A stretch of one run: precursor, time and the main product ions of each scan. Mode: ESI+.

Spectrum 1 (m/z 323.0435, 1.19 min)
**high (over 30%)** 164.985
**mid (5 to 30%)** 116.961 134.972 146.974 148.989 159.013 165.990 177.020 187.003 205.017 206.993 231.028 233.049 261.041

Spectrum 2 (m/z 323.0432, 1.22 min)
**high (over 30%)** 164.984
**mid (5 to 30%)** 116.963 134.974 146.975 148.990 162.990 163.040 165.987 177.020 187.004 205.015 206.996 231.032 261.043

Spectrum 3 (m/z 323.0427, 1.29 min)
**high (over 30%)** 148.990 164.985
**mid (5 to 30%)** 116.961 134.974 146.977 150.970 163.040 167.025 176.985 177.019 199.008 205.016 206.995 261.043

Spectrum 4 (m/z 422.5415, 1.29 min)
**high (over 30%)** 131.000 149.012 167.024
**mid (5 to 30%)** 207.036

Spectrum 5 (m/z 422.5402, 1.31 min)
**high (over 30%)** 131.001 149.011 167.021
**mid (5 to 30%)** 192.054 393.972

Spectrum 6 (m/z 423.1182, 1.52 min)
**high (over 30%)** 203.023 221.033 277.061
**mid (5 to 30%)** 149.013 185.012 193.002 222.038 239.044 249.029 278.064 331.070
**low (up to 5%)** 167.023 174.992 267.039

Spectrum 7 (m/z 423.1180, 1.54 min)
**high (over 30%)** 203.023 221.033 277.060
**mid (5 to 30%)** 131.002 149.011 185.012 222.037 239.044 249.029 278.062 331.070
**low (up to 5%)** 193.001 267.040 349.081

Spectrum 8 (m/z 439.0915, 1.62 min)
**high (over 30%)** 164.985 193.017 246.992 293.031
**mid (5 to 30%)** 116.963 146.972 175.005 203.022 218.995 221.034 249.039 291.039 311.039 347.041

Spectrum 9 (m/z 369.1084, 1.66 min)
**high (over 30%)** 203.023 221.034 277.060
**mid (5 to 30%)** 131.001 149.013 167.020 185.012 193.002 222.037 239.046 249.031 249.070 267.042 278.064

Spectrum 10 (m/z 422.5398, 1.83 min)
**high (over 30%)** 131.002 149.012 167.022 203.021 221.033 277.061
**mid (5 to 30%)** 112.987 116.985 193.004 239.044 249.074

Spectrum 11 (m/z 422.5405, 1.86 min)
**high (over 30%)** 131.002 149.012 167.022 203.025 221.033 277.061
**mid (5 to 30%)** 98.974 100.990 132.003 223.052 239.048 249.072 309.016 331.956

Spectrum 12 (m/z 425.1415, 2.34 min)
**high (over 30%)** 131.001 149.012 425.144
**mid (5 to 30%)** 116.984 167.022 203.023 221.033 222.038 235.057 277.059 295.064 393.980 413.983 415.980

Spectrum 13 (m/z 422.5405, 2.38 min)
**high (over 30%)** 131.000 149.012 167.023 221.036
**mid (5 to 30%)** 112.991 203.026 235.061 237.030 239.042 276.988 277.059

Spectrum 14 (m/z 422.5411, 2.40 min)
**high (over 30%)** 131.002 149.013 167.022 221.033
**mid (5 to 30%)** 98.975 147.043 148.047 203.024 235.059 249.026 277.063 291.033 309.080 393.967

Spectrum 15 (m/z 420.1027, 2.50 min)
**high (over 30%)** 131.001 149.012 162.035 167.022 250.056 309.075
**mid (5 to 30%)** 98.974 112.990 147.043 204.041 213.015 231.018 277.062 282.085

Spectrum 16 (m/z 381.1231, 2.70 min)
**high (over 30%)** 105.057 124.087 194.081 204.044 210.077
**mid (5 to 30%)** 98.976 106.064 158.997 166.086 177.007 186.033 196.096 258.044 381.124

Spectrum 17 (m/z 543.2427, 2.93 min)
**high (over 30%)** 541.229 543.244
**mid (5 to 30%)** 147.044 295.061 323.056 335.093 361.090
**low (up to 5%)** 146.057 245.048

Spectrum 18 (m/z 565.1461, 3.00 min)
**high (over 30%)** 165.055 225.065 309.089 487.116
**mid (5 to 30%)** 166.058 175.040 226.070 239.083 266.084 271.071 310.091 323.055 398.105 483.119

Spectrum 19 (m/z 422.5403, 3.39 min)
**high (over 30%)** 131.001 149.013 167.019 202.107 227.133
**mid (5 to 30%)** 163.113 169.086 191.111 221.035 250.896 277.066 420.188

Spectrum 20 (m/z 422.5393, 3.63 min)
**high (over 30%)** 131.002 149.012 167.024
**mid (5 to 30%)** 131.048 202.107 203.023 221.030 277.058 331.054

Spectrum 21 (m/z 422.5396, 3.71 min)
**high (over 30%)** 131.002 149.013 167.022
**mid (5 to 30%)** 98.973 112.992 191.022 203.024 221.033 239.048 249.030 255.058 277.061 377.018

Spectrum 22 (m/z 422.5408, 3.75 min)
**high (over 30%)** 131.000 149.012 167.022
**mid (5 to 30%)** 98.971 116.984 120.082 185.010 275.079 277.060 306.113

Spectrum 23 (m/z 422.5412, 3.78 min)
**high (over 30%)** 131.001 149.011 167.022
**mid (5 to 30%)** 119.001 140.109 202.106 203.019 221.034 277.060 331.953 393.963 420.109

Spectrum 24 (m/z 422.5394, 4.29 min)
**high (over 30%)** 130.999 149.012 167.022
**mid (5 to 30%)** 86.976 202.101 203.024 221.037 331.958 351.960 393.974 415.972

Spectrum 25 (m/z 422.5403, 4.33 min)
**high (over 30%)** 131.001 149.013 167.024
**mid (5 to 30%)** 98.974 112.995 119.001 221.033 229.002 239.052 277.059 290.931 393.970

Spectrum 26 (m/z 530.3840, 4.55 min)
**high (over 30%)** 530.386
**mid (5 to 30%)** 116.106
**low (up to 5%)** 365.001 512.367

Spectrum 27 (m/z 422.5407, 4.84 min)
**high (over 30%)** 131.001 149.013 167.023
**mid (5 to 30%)** 98.974 112.992 119.001 123.118 168.029 191.024 223.050 331.951 413.989

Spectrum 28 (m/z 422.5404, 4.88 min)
**high (over 30%)** 131.002 149.012 167.024
**mid (5 to 30%)** 98.976 100.987 221.032

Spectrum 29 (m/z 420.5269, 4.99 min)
**high (over 30%)** 131.001 149.012 167.021
**mid (5 to 30%)** 277.061 331.957

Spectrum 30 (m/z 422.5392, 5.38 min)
**high (over 30%)** 131.002 149.013 167.024
**mid (5 to 30%)** 112.989 125.991 223.047 291.938 373.970 415.967

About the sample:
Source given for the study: food metagenome
Mass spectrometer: maXis
Study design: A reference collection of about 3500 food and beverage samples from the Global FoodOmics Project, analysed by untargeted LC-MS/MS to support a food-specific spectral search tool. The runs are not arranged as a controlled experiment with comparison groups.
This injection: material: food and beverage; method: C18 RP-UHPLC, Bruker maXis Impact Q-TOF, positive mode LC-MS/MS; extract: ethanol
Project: Global Foodomics dataset 3500
Accession: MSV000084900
